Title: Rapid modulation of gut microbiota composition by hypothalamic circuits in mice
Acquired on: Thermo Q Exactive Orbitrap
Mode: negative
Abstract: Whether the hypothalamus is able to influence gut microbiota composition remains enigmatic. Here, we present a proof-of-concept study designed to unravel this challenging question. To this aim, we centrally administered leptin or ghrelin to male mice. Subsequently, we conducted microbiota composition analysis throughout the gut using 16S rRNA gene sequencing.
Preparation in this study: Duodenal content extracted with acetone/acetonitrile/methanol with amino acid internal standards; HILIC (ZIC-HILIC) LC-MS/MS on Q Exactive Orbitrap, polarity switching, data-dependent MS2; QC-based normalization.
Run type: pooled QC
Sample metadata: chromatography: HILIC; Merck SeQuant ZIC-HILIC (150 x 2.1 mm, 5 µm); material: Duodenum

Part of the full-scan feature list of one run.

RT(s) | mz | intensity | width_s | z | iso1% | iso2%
624 | 203.937 | 2.6e5 | 29 | - | - | -
624 | 144.925 | 2.1e5 | 19 | - | - | -
624 | 210.932 | 2.0e5 | 22 | - | - | -
624 | 411.165 | 1.9e5 | 13 | - | - | -
624 | 425.181 | 1.9e5 | 29 | - | - | -
624 | 513.267 | 1.7e5 | 29 | - | - | -
624 | 157.932 | 1.5e5 | 29 | - | - | -
624 | 371.194 | 1.3e5 | 26 | - | - | -
624 | 235.954 | 1.2e5 | 35 | - | - | -
624 | 154.016 | 1.1e5 | 64 | - | - | -
624 | 442.231 | 9.2e4 | 32 | - | - | -
624 | 300.040 | 9.0e4 | 13 | - | - | -
624 | 191.856 | 8.8e4 | 22 | - | - | -
624 | 185.948 | 8.0e4 | 29 | - | - | -
624 | 209.935 | 6.9e4 | 22 | - | - | -
624 | 178.052 | 6.6e4 | 57 | - | - | -
624 | 279.233 | 6.1e4 | 67 | - | - | -
624 | 159.973 | 6.0e4 | 22 | - | - | -
624 | 157.977 | 5.8e4 | 32 | - | - | -
624 | 94.012 | 5.6e4 | 148 | - | - | -
624 | 127.053 | 4.1e4 | 16 | - | - | -
627 | 135.031 | 8.5e5 | 32 | 1 | 5 | 7
627 | 201.803 | 6.6e5 | 10 | - | - | -
627 | 219.846 | 4.8e5 | 10 | - | - | -
627 | 221.843 | 3.6e5 | 10 | - | - | -
627 | 256.822 | 3.5e5 | 10 | - | - | -
627 | 164.073 | 3.3e5 | 108 | - | - | -
627 | 253.827 | 3.2e5 | 10 | - | - | -
627 | 258.819 | 3.1e5 | 10 | - | - | -
627 | 151.027 | 3.0e5 | 147 | - | - | -
627 | 235.926 | 3.0e5 | 19 | - | - | -
627 | 193.816 | 2.9e5 | 16 | - | - | -
627 | 261.813 | 2.1e5 | 10 | - | - | -
627 | 146.083 | 1.6e5 | 22 | - | - | -
627 | 320.129 | 1.2e5 | 19 | - | - | -
627 | 373.173 | 1.1e5 | 16 | - | - | -
627 | 302.136 | 1.0e5 | 13 | - | - | -
627 | 100.934 | 1.0e5 | 19 | - | - | -
627 | 196.075 | 9.8e4 | 13 | - | - | -
627 | 417.199 | 9.7e4 | 16 | - | - | -
627 | 356.141 | 9.4e4 | 19 | - | - | -
627 | 416.215 | 6.9e4 | 26 | - | - | -
627 | 137.106 | 6.2e4 | 54 | - | - | -
627 | 218.104 | 6.1e4 | 54 | - | - | -
627 | 210.970 | 5.1e4 | 26 | - | - | -
627 | 192.929 | 4.5e4 | 35 | - | - | -
631 | 274.141 | 4.2e5 | 16 | - | - | -
631 | 190.019 | 2.8e5 | 19 | - | - | -
631 | 172.959 | 2.1e5 | 35 | - | - | -
631 | 277.086 | 1.6e5 | 13 | - | - | -
631 | 614.317 | 1.6e5 | 19 | - | - | -
631 | 112.042 | 1.4e5 | 22 | - | - | -
631 | 80.966 | 1.4e5 | 16 | - | - | -
631 | 236.078 | 1.0e5 | 13 | - | - | -
631 | 158.992 | 8.9e4 | 22 | - | - | -
631 | 140.982 | 8.7e4 | 35 | - | - | -
631 | 91.017 | 8.3e4 | 26 | - | - | -
631 | 109.042 | 8.1e4 | 70 | - | - | -
631 | 118.905 | 6.1e4 | 19 | - | - | -
631 | 126.906 | 5.5e4 | 38 | - | - | -
631 | 208.055 | 3.6e4 | 38 | - | - | -
634 | 218.123 | 7.9e4 | 19 | - | - | -
634 | 138.032 | 3.7e4 | 41 | - | - | -
637 | 91.028 | 4.1e5 | 73 | - | - | -
637 | 301.152 | 3.9e5 | 19 | - | - | -
637 | 258.146 | 2.3e5 | 19 | - | - | -
637 | 160.045 | 1.2e5 | 80 | - | - | -
640 | 128.965 | 5.9e5 | 16 | - | - | -
640 | 145.951 | 1.6e5 | 19 | - | - | -
640 | 154.059 | 8.1e4 | 86 | - | - | -
643 | 120.929 | 8.7e5 | 19 | - | - | -
643 | 286.853 | 3.7e5 | 19 | - | - | -
643 | 128.922 | 2.7e5 | 16 | - | - | -
643 | 288.851 | 2.1e5 | 13 | - | - | -
643 | 370.815 | 2.0e5 | 16 | - | - | -
643 | 202.893 | 2.0e5 | 19 | - | - | -
643 | 552.761 | 1.4e5 | 16 | - | - | -
643 | 290.064 | 1.4e5 | 13 | - | - | -
643 | 372.813 | 1.2e5 | 16 | - | - | -
643 | 204.890 | 1.0e5 | 13 | - | - | -
643 | 84.970 | 9.5e4 | 16 | - | - | -
643 | 132.963 | 9.3e4 | 16 | - | - | -
643 | 142.976 | 9.1e4 | 16 | - | - | -
643 | 454.776 | 8.8e4 | 13 | - | - | -
643 | 456.773 | 8.2e4 | 13 | - | - | -
646 | 632.729 | 7.3e5 | 16 | - | - | -
646 | 634.727 | 4.0e5 | 16 | - | - | -
646 | 716.691 | 3.4e5 | 16 | - | - | -
646 | 384.839 | 2.2e5 | 13 | - | - | -
646 | 718.689 | 1.9e5 | 16 | - | - | -
646 | 172.987 | 1.9e5 | 16 | - | - | -
646 | 300.878 | 1.9e5 | 16 | - | - | -
646 | 800.653 | 1.9e5 | 13 | - | - | -
646 | 468.801 | 1.8e5 | 16 | - | - | -
646 | 802.651 | 1.1e5 | 13 | - | - | -
646 | 185.094 | 1.0e5 | 13 | - | - | -
650 | 280.908 | 1.3e5 | 16 | - | - | -
650 | 364.870 | 8.3e4 | 19 | - | - | -
650 | 266.950 | 5.3e4 | 16 | - | - | -
656 | 231.099 | 1.4e5 | 10 | - | - | -
